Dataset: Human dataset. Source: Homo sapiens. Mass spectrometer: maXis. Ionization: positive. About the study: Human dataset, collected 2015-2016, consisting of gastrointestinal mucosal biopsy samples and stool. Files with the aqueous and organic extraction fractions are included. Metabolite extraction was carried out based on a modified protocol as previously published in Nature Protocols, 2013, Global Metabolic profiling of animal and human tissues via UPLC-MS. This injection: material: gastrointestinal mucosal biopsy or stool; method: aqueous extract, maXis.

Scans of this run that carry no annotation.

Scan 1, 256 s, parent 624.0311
mz,intensity
393.969,3
413.976,2
455.987,2
475.992,3
477.988,5
540.005,12
558.014,4
622.028,100
624.033,3

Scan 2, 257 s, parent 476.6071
mz,intensity
129.102,100
157.095,54
159.078,26
167.080,45
173.128,82
185.092,66
187.072,25
201.124,40
228.168,39
240.136,31
258.144,45
276.152,55
280.167,26
404.248,41

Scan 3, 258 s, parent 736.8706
mz,intensity
102.053,50
132.100,64
159.089,52
186.121,59
187.071,42
201.087,41
203.138,100
214.116,67
244.092,85
316.131,36
355.171,36
471.272,42
636.309,47
736.862,89

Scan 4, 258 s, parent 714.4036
mz,intensity
129.101,100
141.103,35
185.089,43
201.121,29
276.155,31
280.160,28
281.169,31
285.156,30
316.193,31
365.201,29
454.275,28
513.258,30
557.301,46
714.401,68

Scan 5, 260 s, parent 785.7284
mz,intensity
104.052,49
129.101,32
136.075,71
186.124,27
215.120,29
223.108,34
233.091,30
247.074,30
251.101,74
332.160,34
631.343,25
712.359,29
736.389,30
785.726,100

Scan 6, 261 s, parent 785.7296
mz,intensity
129.103,77
136.073,85
150.059,45
214.121,40
223.110,59
233.087,37
247.073,49
251.104,66
264.101,40
318.118,34
332.156,46
350.173,39
775.456,34
785.726,100

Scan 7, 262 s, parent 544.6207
mz,intensity
110.071,89
120.080,52
141.100,21
169.097,29
209.100,35
237.135,17
262.128,23
280.139,100
281.138,20
298.140,19
308.171,16
393.223,45
427.228,24
476.256,16

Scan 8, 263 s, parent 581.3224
mz,intensity
120.078,17
129.102,30
136.073,26
159.093,26
175.118,18
185.164,100
186.166,16
213.160,69
214.160,19
235.143,20
284.140,18
312.231,32
344.179,28
404.222,23

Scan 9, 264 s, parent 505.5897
mz,intensity
101.071,10
110.070,39
120.080,100
129.065,9
129.102,22
162.094,9
203.064,17
204.134,9
207.111,9
209.101,8
260.088,14
261.095,8
286.137,9
379.207,9

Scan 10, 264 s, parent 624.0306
mz,intensity
393.970,2
455.988,2
475.989,2
477.987,4
540.005,10
558.013,4
622.029,100
624.029,2

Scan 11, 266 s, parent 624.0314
mz,intensity
393.970,3
415.970,3
475.994,2
477.989,5
540.006,12
558.014,4
622.029,100
624.031,3

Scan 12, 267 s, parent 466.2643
mz,intensity
120.080,72
129.100,100
169.132,94
170.137,29
185.094,32
187.106,36
197.092,33
213.090,28
234.123,32
260.191,40
262.118,42
270.184,33
311.171,39
359.213,53

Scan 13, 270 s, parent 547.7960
mz,intensity
110.070,100
111.073,32
120.078,53
121.085,21
129.102,33
136.076,27
141.100,25
169.098,32
188.141,22
209.105,24
280.143,82
283.145,24
365.228,21
393.227,21

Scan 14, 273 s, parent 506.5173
mz,intensity
110.070,81
120.081,100
129.101,72
159.076,25
173.126,32
181.108,34
191.115,25
226.122,27
231.111,27
244.123,25
262.130,37
280.141,88
308.177,25
393.225,52

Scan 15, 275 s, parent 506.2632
mz,intensity
103.053,28
110.070,100
120.080,68
129.101,69
131.080,32
159.078,35
209.097,42
226.115,31
244.130,27
262.125,37
280.140,63
286.151,35
296.135,29
298.134,33

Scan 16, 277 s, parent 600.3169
mz,intensity
102.054,63
110.069,62
129.102,50
159.089,54
170.060,100
186.126,41
213.087,48
232.142,45
244.092,67
315.130,40
328.203,39
345.223,56
458.306,54
529.346,83

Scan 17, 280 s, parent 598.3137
mz,intensity
136.076,87
137.081,34
159.090,48
170.061,31
171.148,100
199.144,75
244.097,31
256.142,37
284.140,40
417.715,59
418.214,38
499.245,32
529.339,30
551.291,37

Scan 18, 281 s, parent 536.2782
mz,intensity
120.079,66
129.100,20
130.087,23
201.123,18
206.102,22
207.105,19
248.160,25
251.120,100
282.142,18
330.179,19
349.212,20
384.225,18
410.169,18
446.255,75

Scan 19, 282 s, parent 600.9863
mz,intensity
110.069,27
125.071,32
129.101,31
132.085,30
136.075,100
159.094,43
171.149,73
199.142,59
305.154,30
398.178,30
417.716,28
499.249,40
551.294,50
552.291,30

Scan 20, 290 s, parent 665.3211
mz,intensity
110.072,17
120.080,56
129.101,20
136.071,21
207.114,12
209.103,14
214.123,13
223.159,21
235.102,25
481.215,12
602.005,13
622.028,100
622.106,12
623.027,19

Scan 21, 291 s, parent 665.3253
mz,intensity
110.070,21
120.080,28
129.101,30
136.078,13
155.087,13
159.079,13
185.090,11
201.122,16
223.146,12
525.308,13
540.002,15
581.271,18
622.025,100
623.025,12

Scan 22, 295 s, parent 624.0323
mz,intensity
393.969,2
413.974,2
415.972,3
455.986,3
475.992,3
477.988,5
540.005,14
558.015,4
622.028,100
624.033,2

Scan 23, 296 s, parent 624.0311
mz,intensity
393.969,3
455.986,3
475.992,3
477.990,5
540.005,12
558.016,4
622.028,100
624.031,3

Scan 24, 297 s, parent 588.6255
mz,intensity
110.070,36
120.080,100
129.064,15
129.101,43
139.124,16
207.118,20
209.106,25
235.110,22
249.130,19
260.088,15
267.132,21
343.160,20
349.143,15
366.174,17

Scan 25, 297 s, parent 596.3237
mz,intensity
104.052,12
129.101,24
157.097,15
173.128,16
183.113,23
185.091,29
201.123,100
202.126,12
229.117,39
258.144,13
276.154,15
300.154,20
404.250,22
503.319,13

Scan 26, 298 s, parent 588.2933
mz,intensity
101.069,12
103.056,10
110.071,25
120.080,100
121.083,17
129.101,33
159.075,13
166.085,13
173.123,10
185.093,13
260.086,19
267.135,22
452.246,13
453.246,12

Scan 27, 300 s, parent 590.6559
mz,intensity
110.070,23
120.080,100
129.099,31
166.084,13
187.121,10
203.064,14
230.079,11
249.121,10
260.088,11
268.134,10
281.121,11
421.156,10
437.207,10
452.243,14

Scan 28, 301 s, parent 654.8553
mz,intensity
136.075,21
185.164,65
213.159,100
214.161,14
233.130,10
235.147,17
256.142,12
263.141,11
268.134,10
284.139,14
312.228,21
313.225,10
417.714,27
551.289,15

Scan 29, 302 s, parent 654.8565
mz,intensity
129.103,17
136.074,35
171.114,14
185.163,67
213.159,100
214.163,26
230.112,14
235.141,23
256.145,31
284.140,24
312.226,30
313.231,15
417.717,27
499.749,22

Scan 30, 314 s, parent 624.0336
mz,intensity
393.970,3
455.987,4
475.992,3
477.989,5
540.005,13
558.015,5
622.028,100
624.030,2
